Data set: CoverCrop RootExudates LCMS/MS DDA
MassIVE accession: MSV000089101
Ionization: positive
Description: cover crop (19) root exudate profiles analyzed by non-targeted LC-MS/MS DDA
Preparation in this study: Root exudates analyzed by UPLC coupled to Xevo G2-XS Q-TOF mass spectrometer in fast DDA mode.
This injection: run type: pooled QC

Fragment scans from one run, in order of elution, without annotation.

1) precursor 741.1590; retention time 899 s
175.1285 | 10 / 281.0541 | 24 / 321.2066 | 10 / 341.0172 | 10 / 401.2264 | 10 / 416.0404 | 10 / 430.0793 | 9 / 503.3105 | 15 / 541.1684 | 9 / 741.1581 | 100

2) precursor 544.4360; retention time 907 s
205.1255 | 61 / 299.2497 | 68 / 344.9777 | 58 / 426.2782 | 74 / 503.4418 | 50 / 516.3689 | 100

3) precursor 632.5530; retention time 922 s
329.0283 | 100 / 419.1466 | 82 / 463.8394 | 91

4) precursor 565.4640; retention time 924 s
89.0601 | 43 / 116.9983 | 57 / 260.1263 | 41 / 285.1152 | 83 / 327.3456 | 72 / 362.9360 | 100 / 417.1551 | 43 / 441.8000 | 41 / 442.7986 | 42 / 442.8147 | 43

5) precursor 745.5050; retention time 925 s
210.1101 | 56 / 367.2128 | 100 / 448.9230 | 50 / 575.1110 | 67 / 661.5324 | 58 / 697.4993 | 53 / 740.5693 | 58 / 745.5120 | 61

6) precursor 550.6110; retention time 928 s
143.1708 | 31 / 283.1518 | 43 / 374.3422 | 43 / 439.2042 | 88 / 467.2122 | 48 / 476.6518 | 31 / 495.2723 | 34 / 496.2780 | 100

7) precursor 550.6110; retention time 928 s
157.1298 | 58 / 311.0620 | 74 / 336.2281 | 36 / 383.1373 | 70 / 383.1573 | 80 / 383.1949 | 100 / 478.3237 | 36 / 495.2420 | 36

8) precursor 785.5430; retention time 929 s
124.0896 | 16 / 291.1249 | 7 / 305.2466 | 8 / 482.6693 | 8 / 661.9332 | 5 / 670.4618 | 13 / 740.1212 | 6 / 762.8793 | 6 / 777.0279 | 8 / 785.5324 | 100

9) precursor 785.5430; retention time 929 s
124.0891 | 10 / 327.0629 | 2 / 335.0581 | 3 / 385.2745 | 5 / 472.9533 | 3 / 671.9308 | 2 / 718.5622 | 3 / 785.5461 | 100

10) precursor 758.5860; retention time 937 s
221.0904 | 6 / 253.2235 | 8 / 281.0539 | 16 / 355.0859 | 16 / 425.8773 | 8 / 503.1188 | 10 / 690.4702 | 10 / 701.4839 | 12 / 717.9505 | 7 / 758.5932 | 100

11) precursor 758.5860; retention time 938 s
221.0849 | 5 / 250.1452 | 6 / 281.0496 | 10 / 430.1064 | 7 / 435.2021 | 5 / 453.1198 | 9 / 457.9965 | 5 / 623.9596 | 5 / 625.3720 | 5 / 758.5928 | 100

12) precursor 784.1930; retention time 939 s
159.1500 | 22 / 231.0928 | 6 / 487.9095 | 6 / 641.8939 | 6 / 742.9432 | 8 / 784.1857 | 100

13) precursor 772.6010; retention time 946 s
167.0641 | 7 / 208.0171 | 6 / 278.1591 | 6 / 373.2124 | 8 / 534.9686 | 7 / 731.9608 | 7 / 772.6031 | 100

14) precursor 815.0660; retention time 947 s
217.9459 | 2 / 382.0887 | 3 / 533.2184 | 6 / 600.6832 | 2 / 621.6745 | 2 / 667.9028 | 4 / 723.5093 | 2 / 734.9637 | 2 / 770.5457 | 2 / 815.0755 | 100

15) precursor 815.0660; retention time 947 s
383.2029 | 2 / 409.3195 | 2 / 423.0689 | 4 / 424.7808 | 2 / 468.1916 | 4 / 507.3417 | 2 / 722.4715 | 3 / 755.5193 | 2 / 768.5991 | 3 / 815.0703 | 100

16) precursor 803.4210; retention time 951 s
243.9402 | 56 / 371.3814 | 42 / 373.1797 | 50 / 421.1243 | 75 / 539.0928 | 48 / 612.1712 | 42 / 720.9681 | 44 / 729.5632 | 100 / 780.5308 | 81 / 786.2829 | 44

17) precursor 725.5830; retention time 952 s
223.0058 | 6 / 399.3834 | 8 / 404.1318 | 8 / 446.1301 | 6 / 509.3723 | 6 / 522.1638 | 8 / 682.3383 | 8 / 685.4384 | 100 / 686.4412 | 6 / 725.5785 | 30

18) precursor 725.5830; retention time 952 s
421.2589 | 4 / 553.8649 | 7 / 568.8846 | 11 / 685.4386 | 100 / 686.4277 | 10 / 686.4625 | 4 / 725.5761 | 16

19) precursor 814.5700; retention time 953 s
305.0969 | 5 / 503.4137 | 4 / 532.2962 | 4 / 532.4843 | 6 / 633.2697 | 9 / 703.4565 | 5 / 729.5429 | 7 / 741.5065 | 6 / 798.5039 | 7 / 814.5753 | 100

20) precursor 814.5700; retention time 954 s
433.3699 | 4 / 503.3118 | 4 / 814.5637 | 100

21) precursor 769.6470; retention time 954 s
283.2627 | 76 / 427.0714 | 76 / 521.0461 | 72 / 596.4926 | 100

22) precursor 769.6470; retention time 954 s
147.0047 | 40 / 175.1353 | 47 / 417.3338 | 38 / 516.0734 | 38 / 592.8941 | 57 / 769.6451 | 100

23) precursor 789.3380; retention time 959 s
235.1660 | 20 / 462.9816 | 17 / 571.0844 | 17 / 575.2676 | 17 / 589.7422 | 17 / 698.0314 | 17 / 705.3717 | 21 / 770.1832 | 19 / 770.8484 | 22 / 773.2557 | 100

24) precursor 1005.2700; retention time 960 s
226.9541 | 100 / 289.1633 | 55 / 411.2877 | 67 / 490.9042 | 61 / 602.0351 | 58 / 733.0298 | 55 / 824.1845 | 73 / 871.0139 | 55

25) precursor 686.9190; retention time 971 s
242.0210 | 70 / 249.0732 | 51 / 275.1764 | 42 / 302.0795 | 58 / 327.2045 | 44 / 459.2805 | 70 / 646.6846 | 44 / 682.9301 | 100

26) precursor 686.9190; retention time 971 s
374.1254 | 94 / 445.2555 | 69 / 447.2917 | 100 / 471.0670 | 56 / 647.5639 | 81 / 670.9479 | 62

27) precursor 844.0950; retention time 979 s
313.1919 | 5 / 429.1754 | 7 / 655.3552 | 5 / 681.2922 | 16 / 699.5104 | 6 / 717.1129 | 6 / 759.6160 | 5 / 844.0884 | 100

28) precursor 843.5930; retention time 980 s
261.1466 | 10 / 302.2197 | 6 / 597.4199 | 7 / 628.4611 | 7 / 700.0068 | 6 / 766.0070 | 7 / 769.2997 | 6 / 787.7651 | 7 / 822.8780 | 6 / 843.5884 | 100

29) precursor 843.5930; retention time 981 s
417.2942 | 4 / 423.0747 | 4 / 526.0820 | 8 / 629.1136 | 5 / 632.9736 | 6 / 699.5700 | 6 / 773.6093 | 5 / 817.4122 | 4 / 831.3709 | 4 / 843.5937 | 100

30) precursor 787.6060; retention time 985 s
235.1474 | 40 / 247.1669 | 48 / 315.0182 | 42 / 389.2439 | 42 / 427.4097 | 38 / 433.2641 | 42 / 524.3210 | 40 / 707.4410 | 68 / 732.4942 | 40 / 787.5977 | 100
